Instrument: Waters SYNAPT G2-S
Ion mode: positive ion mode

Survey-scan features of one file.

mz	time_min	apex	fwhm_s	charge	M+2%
136.924	0.16	3.3e2	8	-	-
295.835	0.16	1.7e2	11	-	-
140.062	0.20	1.9e2	11	-	-
179.101	0.20	1.5e2	10	-	-
232.886	0.20	1.4e2	12	-	-
142.953	0.22	2.4e2	7	-	-
414.276	0.22	1.8e2	11	-	-
189.937	0.27	2.3e2	7	-	-
150.908	0.27	2.1e2	23	-	-
396.796	0.27	1.3e2	14	-	-
258.882	0.28	3.1e2	11	-	-
347.818	0.30	2.7e2	17	-	-
89.064	0.30	1.5e2	10	-	-
101.958	0.30	1.5e2	15	-	-
113.933	0.30	1.2e2	16	-	-
177.942	0.31	2.9e2	10	-	-
214.137	0.31	2.7e2	9	-	-
269.908	0.31	1.6e2	7	-	-
236.933	0.33	4.7e2	14	-	-
102.947	0.33	2.4e2	9	-	-
154.983	0.33	2.4e2	7	-	-
226.891	0.33	2.3e2	7	-	-
90.970	0.33	2.2e2	11	-	-
280.095	0.35	6.2e2	5	-	-
138.980	0.35	2.4e2	6	-	-
269.914	0.36	2.3e2	5	-	-
202.889	0.36	2.0e2	7	-	-
279.863	0.38	3.4e2	13	-	-
245.889	0.38	1.9e2	5	-	-
250.114	0.38	1.5e2	13	-	-
122.053	0.38	1.2e2	12	-	-
191.912	0.39	2.4e2	26	-	-
184.986	0.39	1.7e2	7	-	-
197.124	0.41	3.2e2	10	-	-
261.906	0.41	1.8e2	19	-	-
357.844	0.41	1.7e2	14	-	-
162.929	0.41	1.6e2	9	-	-
138.982	0.43	3.3e2	26	-	-
224.907	0.43	2.5e2	10	-	-
154.967	0.43	2.5e2	13	-	-
